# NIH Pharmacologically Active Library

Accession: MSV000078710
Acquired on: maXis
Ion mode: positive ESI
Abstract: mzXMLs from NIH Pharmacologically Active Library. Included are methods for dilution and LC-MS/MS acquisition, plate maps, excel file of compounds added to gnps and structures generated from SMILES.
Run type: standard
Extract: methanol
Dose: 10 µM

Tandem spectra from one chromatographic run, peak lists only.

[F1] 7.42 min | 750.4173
high: [709.3793 710.3789 711.3781]
mid: [447.1513 487.1926 653.3148 654.3275 685.4384 693.3474 694.3477 695.3477 696.3566 712.3778 713.3842]
low: [209.1304 489.1730 677.3135 710.4705]

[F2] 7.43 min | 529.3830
high: [529.3751]
mid: [103.9958 107.0976 113.8453 115.0312 134.9711 134.9917 151.0741 161.0986 179.0593 197.0710 207.0657 256.0232 315.1576 343.2755 367.2090 423.1589 514.3750]

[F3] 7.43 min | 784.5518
high: [122.0958 123.0950 495.2624]
mid: [107.0704 124.0910 146.0575 238.0883 252.1401 329.2397 439.2034 452.2985 453.2140 496.2690 551.3314 552.3141 607.3689 607.4027 685.4495]

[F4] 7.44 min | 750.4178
high: [709.3768 710.3815 711.3771]
mid: [653.3144 685.4311 693.3491 694.3509 695.3498 696.3574 712.3788 713.3862]
low: [387.2094 487.1734 505.1884 521.2299 631.4307 654.3229 655.3183]

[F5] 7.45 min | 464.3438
high: [149.0950 163.1143 190.1213 191.1031 232.1279 250.1424 306.2025]
mid: [105.0702 119.0815 133.1024 162.1265 173.1028 194.0845 208.1349 210.0840 224.0936 279.1431 296.1610]

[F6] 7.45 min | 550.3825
high: [147.1178 217.1225 235.1393 276.1625 277.1588 304.1523 322.1647 323.1595 332.2302 360.2161 378.2283 491.3688]
mid: [175.0630 186.1105 192.0611 207.0802 207.1346 490.3498]

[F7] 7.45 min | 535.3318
high: [74.8859 139.0751 165.0564 183.0630 193.0500 195.0645 213.0757 233.1787 248.7196 249.1153 267.1312 285.1296 308.1166 365.1846 425.2146 477.3195 479.2362 480.2571]

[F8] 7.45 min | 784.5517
high: [122.0964 123.0922]
mid: [96.0278 114.0875 120.8647 122.1196 124.0902 439.1899 452.2908 477.3784 495.2653 551.3221 560.3257 608.4159 663.4570 685.4092 685.4377 686.4386]

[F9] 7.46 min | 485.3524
high: [91.1225 99.9402 179.1765 184.8852 195.0311 205.1344 225.9207 244.1580 335.2692 372.2568 427.2713 437.1854 447.1921 450.1558 458.3640 482.4579 483.3382 483.4289]

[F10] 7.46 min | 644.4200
high: [151.0325 219.1750 237.1065 239.1243 293.1784 316.1158 360.1510 430.2509 436.2121 474.2727 532.2753 559.3820 584.3909 585.3757 586.3897 587.4166 594.9105 640.7070]

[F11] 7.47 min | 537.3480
high: [139.0780 204.1395 213.0722 423.2077 425.2112 426.2084 535.3265]
mid: [119.0888 122.1018 138.0544 149.0552 165.0674 168.0971 195.0632 202.1207 397.7821 422.2256 475.3019]

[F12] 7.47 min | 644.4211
high: [360.1341 472.2642 532.2827 533.3123 535.3218 555.3423 584.3952 585.3940 641.4069]
mid: [147.1128 235.0422 265.2379 311.2897 320.1091 441.3062 501.2872 533.2815 642.3801]

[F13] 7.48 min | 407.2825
high: [183.0261 295.1507]
mid: [99.0210 161.1288 184.0282 184.0471 220.1748 223.1350 225.7948 231.0952 245.0387 263.0835 288.1224 296.1543 297.1823 322.3242 349.0668 407.2768]

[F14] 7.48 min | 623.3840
high: [239.0949 254.1022 621.4160]
mid: [173.0607 193.0876 219.0717 233.0835 237.0795 237.1235 255.0971 258.1099 279.1349 280.1247 305.1435 560.3501 561.3502 621.3614 623.3788]

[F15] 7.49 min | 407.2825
high: [183.0263 295.1513]
mid: [84.0423 116.9798 123.1180 145.1069 185.1235 188.2180 211.1499 219.1780 225.1376 238.9675 248.7981 294.8438 296.1656 374.2410 390.2447 407.2836]

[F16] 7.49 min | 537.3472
high: [149.0573 165.0557 177.0534 190.1226 193.0486 208.1341 213.0741 236.1295 254.1412 423.2001 425.2120 477.3132 478.3138 535.3207]
mid: [167.0671 363.7808 441.2104 498.2827]

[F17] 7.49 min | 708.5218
high: [495.2662 551.3243]
mid: [277.1483 327.0691 383.1422 384.1505 438.9726 439.2020 440.2075 496.2696 497.2658 553.3357 554.3273 607.3871 608.3900 663.4468 664.4512 705.5101]

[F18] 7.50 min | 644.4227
high: [360.1428 472.2641 473.2675 585.3994 642.4409 644.4144]
mid: [146.0888 177.1681 228.1441 235.0501 291.1373 320.1557 320.7187 347.1705 533.2767 535.3413 584.3841 589.4474]

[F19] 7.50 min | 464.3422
high: [107.0852 130.0705 148.0269 149.0945 173.0946 190.1268 191.1015 208.1346 209.1213 232.1350 237.1802 250.1401 296.1458 306.2042 352.2156]
mid: [222.1226 253.1607 461.2961]

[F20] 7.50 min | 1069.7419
high: [407.2758 408.2755]
mid: [241.1075 244.1332 278.1100 295.1485 296.1509 337.0244 345.2772 405.3368 406.3319 406.6959 407.3470 409.2791 430.2799 685.4387 686.4415 687.4316]

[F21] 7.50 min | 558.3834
high: [446.2451 448.2643 558.3758]
mid: [134.0547 214.0373 269.1226 282.0638 290.1431 302.2546 305.1805 320.1557 334.1189 335.2766 337.0848 356.9310 428.2278 525.8359 531.9098]

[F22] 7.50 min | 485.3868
high: [107.0852 111.0447 141.0070 173.9482 179.1019 183.0173 191.0987 196.1334 229.1149 235.0516 321.1263 324.2499 372.2492 377.1847 397.3103 415.3023 417.2230 458.3572]

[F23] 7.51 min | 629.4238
high: [191.1675 204.1322 226.1212 226.9150 266.9947 283.1310 299.1794 301.1553 417.2747 421.2533 473.3040 518.2828 547.4048 560.3867 569.3864 570.3716 589.9114 626.4347]

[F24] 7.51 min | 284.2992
high: [102.0900 116.1068 121.0662 130.0683 144.1373 144.1540 168.9760 185.1178 194.0015 196.1141 198.1299 200.1932 208.1185 213.8948 222.8709 225.1408 246.3119 247.2812]

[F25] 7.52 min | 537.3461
high: [149.0606 177.0535 196.0667 213.0741 236.1252 363.1751 423.1950 425.2108 477.3226 497.2815 497.3179 535.3219]
mid: [191.1087 195.0639 208.1331 269.1409 307.1084 422.2632]

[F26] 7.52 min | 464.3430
high: [150.1002 191.1072 192.1101 250.1429 251.1465 278.1326]
mid: [92.8943 102.9532 117.0768 133.0933 149.0976 190.0466 190.1218 190.1536 204.1363 208.1319 209.1354 352.2130]

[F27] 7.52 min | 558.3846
high: [109.0717 163.1172 165.0816 205.1176 211.0893 237.0823 238.1039 316.1189 328.8935 334.1253 345.2142 350.6943 360.9963 428.2514 446.2461 446.3039 447.2601 501.3015]

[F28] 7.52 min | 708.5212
high: [439.2025 440.2070 495.2647 496.2701 551.3300 607.3917 705.5098 706.5051]
mid: [224.9975 277.1669 346.1609 348.1682 383.1367 497.2738 552.3219 608.3906 663.4382 664.4382]

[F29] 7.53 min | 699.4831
high: [699.4763]
mid: [103.0563 156.9501 229.1965 341.2397 447.2852 529.2892]
low: [109.0197 146.0649 252.0835 282.1542 307.1030 313.1964 354.6788 374.2182 492.9367 582.3901 647.6534]

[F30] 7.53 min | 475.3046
high: [251.0464]
mid: [111.0406 118.0738 133.1576 140.0661 153.0733 172.9759 175.0117 252.0529 281.1655 307.1096 308.1172 346.2693 363.1694 364.1812 408.5004 455.3525 473.3920]

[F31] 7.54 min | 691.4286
high: [389.2625 447.2952 687.4481 688.4435]
mid: [117.0895 179.1073 180.9178 216.1448 220.1692 251.0447 420.8450 433.1499 506.3539 619.4554 679.4420 687.5388 689.4496 689.5281]

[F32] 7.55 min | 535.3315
high: [193.0470 207.1232 211.0593 251.0469 307.1136 362.1780 363.1688 423.2028 424.1967 441.2193 475.2957 497.2754 535.3254]
mid: [109.0633 116.0324 137.0616 420.2401 479.2566]

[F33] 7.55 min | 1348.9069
high: [685.4343 686.4371]
mid: [687.4411 691.4229]
low: [288.1262 519.2675 685.5603 685.6322 688.4478 692.4192]

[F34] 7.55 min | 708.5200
high: [439.2010 495.2629 496.2604 551.3333 608.3853]
mid: [177.0940 221.1241 307.1065 372.9446 383.1455 440.2019 497.2586 532.6721 552.3330 607.3818 663.4523 689.4815 705.4965]

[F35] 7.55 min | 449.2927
high: [133.0657 136.0485 141.0453 169.0515 170.0512 210.7597 213.0340 288.7346 305.9406 306.1913 318.1859 326.1486 337.1637 339.1759 395.2620 431.2755 442.1183 449.2876]

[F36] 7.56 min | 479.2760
high: [152.0566 166.0828 241.2000 250.9499 251.0492 252.0467 253.0434 256.2939 277.2574 291.2152 307.1053 325.9758 353.2666 365.1773 374.3910 395.2894 409.3128 450.8653]

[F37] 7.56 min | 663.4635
high: [383.1390 439.2034 495.2618 496.2665 551.3264 552.3276]
mid: [307.1104 327.0775 328.0827 384.1411 385.1411 440.2078 497.2703 553.3349 607.3876 608.3957 661.4772 663.4645]

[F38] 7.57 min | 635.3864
high: [205.0861 211.0962 251.0924 575.3526]
mid: [159.0818 177.0921 206.0874 207.0987 223.0960 233.0826 252.0930 269.0974 307.1560 325.1645 463.2297 523.2536 632.4406 633.4375]

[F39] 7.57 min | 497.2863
high: [441.2168 497.2790]
mid: [133.0334 144.0296 144.0798 149.1331 150.0849 156.9773 180.0086 259.2497 278.1729 287.8051 400.0959 422.2217 442.2280 495.2353 495.3384 495.5599]

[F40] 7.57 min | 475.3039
high: [251.0457 307.1086]
mid: [147.1193 153.0719 252.0489 254.0588 308.1163 345.1685 363.1725 364.1822 401.2255]
low: [119.0901 191.1729 208.1929 208.8999 290.1294 472.3500 473.3538]

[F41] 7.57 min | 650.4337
high: [284.1511 396.2763 568.4217 590.4014 591.4047 647.4328 650.4382]
mid: [182.0856 213.0743 262.1483 285.1449 344.1707 345.6728 397.2664 442.3062 578.4717 648.4441 650.4246]

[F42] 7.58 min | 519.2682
high: [208.1642 221.1417 228.1608 251.0514 296.7263 300.2957 307.1100 327.2599 380.6984 401.2212 402.2246 479.2623 479.3395 489.2111 503.2172 517.3466 517.3765 517.7205]

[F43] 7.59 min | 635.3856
high: [187.0741 205.0858 211.0961 223.0943 233.0787 251.0909 575.3564]
mid: [159.0802 177.0916 189.0891 215.0706 252.0953 269.1023 463.2308 515.3244 576.3563 632.4103 633.4124]

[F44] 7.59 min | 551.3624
high: [185.0791 437.2169 439.2292 549.3386 551.3560]
mid: [122.0974 151.0735 167.0699 179.0726 186.0835 207.0631 225.0777 226.0736 363.1383 380.2012 490.3169 491.3338 493.2723]

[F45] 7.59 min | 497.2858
high: [441.2198 497.2816]
mid: [133.1022 136.1063 163.1105 233.7897 241.2246 252.0419 307.2365 341.3824 378.1704 397.3296 414.2560 439.0846 442.2032 443.2021 495.3767 495.4223]

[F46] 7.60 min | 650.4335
high: [284.1474 396.2721 568.4174 590.4008 591.4033]
mid: [137.0619 154.1196 183.0616 213.0755 238.1416 344.1637 397.2718 456.2950 478.2812 569.4280 592.4080 647.4402 648.4286]

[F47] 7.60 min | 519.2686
high: [61.9742 149.0917 150.9957 158.0913 181.8772 214.0545 219.1954 257.0367 276.0390 296.2566 307.1075 352.1637 372.3486 387.2697 406.2419 480.2715 482.8422 498.2837]

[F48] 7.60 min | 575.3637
high: [251.0861 463.2338 515.3378 573.4305]
mid: [133.0998 166.8736 177.0884 205.0824 209.0667 291.0948 351.1060 403.2054 404.2198 443.2902 461.1288 461.2929 479.3586 572.3745]

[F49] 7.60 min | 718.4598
high: [242.1558 277.1064 288.1580 290.1717 295.1080 304.1581 316.1581 334.1630 383.1470 411.1991 413.2108 495.2626 519.2668 551.3331 605.2938 658.4271 659.4225 716.4378]

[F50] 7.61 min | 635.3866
high: [205.0867 251.0902 269.1006 575.3544 635.3774]
mid: [159.0804 161.0960 163.0730 187.0751 209.0787 233.0811 234.0800 252.0960 403.1992 463.2259 576.3600 632.4189 633.4269]

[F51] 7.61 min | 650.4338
high: [137.0592 172.0981 183.0644 284.1490 285.1507 396.2717 456.2961 478.2800 530.3690 568.4158 590.4001 591.4011 647.4490 648.3997 648.4559 650.4277]
mid: [147.1171 154.0826]

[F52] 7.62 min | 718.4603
high: [242.1512 270.1495 288.1492 334.1646 659.4431 718.4517]
mid: [261.1528 272.1638 277.1051 298.1395 306.1714 316.1493 486.2773 519.2516 546.2968 551.3264 658.4227 716.4423]

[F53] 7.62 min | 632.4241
high: [187.0759 205.0865 233.0802 251.0936 269.1041 575.3538]
mid: [159.0788 177.0899 188.0825 215.0732 216.1415 223.0975 325.1623 347.1386 460.2716 572.3927 576.3449 630.3982]

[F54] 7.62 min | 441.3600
high: [441.3536]
mid: [141.0902 156.0760 169.0820 179.1819 199.1189 280.0685 285.2247 297.2891 305.9885 352.2464 352.6798 353.1771 371.9307 403.2023 421.3719 422.3407 439.3564]

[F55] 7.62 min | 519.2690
high: [519.2626]
mid: [136.0857 149.1405 152.1255 158.9637 161.0002 163.1184 179.0700 213.9631 231.1833 235.0547 237.1251 287.9303 305.2691 337.2438 355.2672 465.4692 517.3586]

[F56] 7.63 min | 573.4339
high: [571.3718 573.4282]
mid: [131.1054 251.0858 269.0900 270.1096 347.1856 348.1717 351.1043 372.2954 403.2171 426.3792 461.2952 462.2585 463.2238 487.3141 488.2958 533.3936]

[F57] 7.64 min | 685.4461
high: [213.1389 362.0308 390.8118 428.2272 440.2058 441.2097 441.3828 494.5604 496.2556 497.2719 519.2673 545.4498 567.9044 601.2442 605.6934 628.0010 675.8583 681.5411]

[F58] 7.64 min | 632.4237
high: [187.0797 205.0857 251.0923 630.3953 632.4144]
mid: [177.0918 209.0841 233.0816 244.1358 269.1003 280.1505 308.1486 325.1630 460.2685 515.3383 572.3911 575.3586 576.3685]

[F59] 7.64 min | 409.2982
high: [48.9782 185.0426 297.1649 298.1681]
mid: [104.0569 125.0982 135.1217 157.0650 186.0403 188.9700 201.8697 209.1134 216.1393 223.0881 233.2217 247.2064 278.0840 375.2010]

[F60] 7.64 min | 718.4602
high: [231.0990 242.1525 243.1450 249.1064 261.1530 288.1630 292.1439 306.1762 314.1400 316.1564 334.1671 409.2091 549.3257 656.4286 658.4190 659.4259 715.4532 716.4409]

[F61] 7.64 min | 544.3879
high: [133.0642 135.0799 156.0598 161.0613 179.0697 207.0631 225.0767]
mid: [166.1217 183.0665 189.0532 197.0833 212.1293 226.0770 258.1388 370.2635 377.1890 378.1870 489.3186]

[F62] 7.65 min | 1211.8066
high: [549.3388 550.3422]
mid: [225.0769 226.0830 489.3204 490.3240 551.3505]
low: [161.0578 181.0707 207.0648 207.1379 265.0702 281.1294 433.2575 461.1901 491.3275 552.3522 685.4489]

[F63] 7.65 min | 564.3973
high: [240.1222 258.1348 392.2407 482.3848 483.3858 504.3642]
mid: [156.0641 166.1215 212.1268 239.0571 241.1262 275.1214 323.1973 370.2621 371.2596 393.2520 505.3705 525.3063]

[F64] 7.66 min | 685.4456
high: [685.4359]
low: [119.0491 196.8618 197.0853 215.1046 221.9657 312.2111 441.2087 452.2830 479.0852 519.3242 523.5616 542.4832 551.3475 563.2040 632.9530 672.4058 683.4510]

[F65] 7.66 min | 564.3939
high: [156.0656 240.1194 258.1320 370.2592 482.3799 483.3892 504.3653 505.3694 564.3891]
mid: [128.0702 166.1228 212.1257 259.1376 371.2593 392.2462 451.2270 452.2665 525.3079]

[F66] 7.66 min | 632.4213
high: [632.4133]
mid: [189.0911 205.0848 216.1343 233.0812 234.1483 244.1351 251.0907 252.0985 290.1377 293.1680 308.1502 460.2661 520.2861 570.3870 572.3947 573.3969 630.4048]

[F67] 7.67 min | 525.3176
high: [97.0428 139.0750 149.0604 150.0912 159.0868 161.0576 183.0642 185.0822 207.0632 225.0761 275.1164 523.3771 525.3106]
mid: [117.0660 133.0934 175.2054 180.0730 281.1373]

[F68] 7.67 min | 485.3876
high: [485.3836]
mid: [107.0874 115.8954 133.1026 159.1219 172.1288 221.2220 267.8249 333.2392 360.0252 363.8229 367.2934 386.2686 440.1707 451.3734 471.2024 475.7628 483.3561]

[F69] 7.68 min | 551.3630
high: [133.0665 139.0748 167.0699 185.0806 207.0637 225.0748 379.2068 491.3318 549.3359]
mid: [105.0701 121.0660 135.0776 179.0695 437.2148 439.2318 489.3177 490.3209 492.3265]

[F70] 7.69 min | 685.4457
high: [685.4359]
low: [165.0993 347.3029 370.9944 383.1488 400.2473 438.8181 477.9612 496.3157 497.2808 505.8699 534.0921 550.0320 551.3426 554.3488 580.9589 608.4136 610.3297]

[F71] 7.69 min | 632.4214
high: [266.1405 293.1730 632.4131]
mid: [189.0878 205.0831 223.0988 233.0787 234.1549 248.1245 251.0898 262.1462 294.1769 308.1509 433.2512 460.2674 572.3950 629.4078 630.3940]

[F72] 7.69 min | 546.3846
high: [161.0586 179.0693 183.0663 207.0649 225.0770 281.1366 432.2383 434.2515 437.2142 490.3145 543.4023 544.3636 544.4307]
mid: [133.0655 139.0771 185.0803 377.1923 489.3176]

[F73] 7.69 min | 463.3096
high: [351.1735 352.1811]
mid: [111.0446 139.0408 156.9524 157.0513 181.0194 183.1007 193.9125 195.1367 243.0800 244.9142 331.7434 350.9735 362.1350 395.0995 407.2464 460.3388]

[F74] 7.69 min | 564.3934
high: [166.1221 179.0672 197.0458 203.1267 212.1279 240.1207 241.1351 258.1324 279.0799 370.2598 371.2550 377.2423 392.2398 409.2161 452.2492 482.3871 483.3897 504.3629]
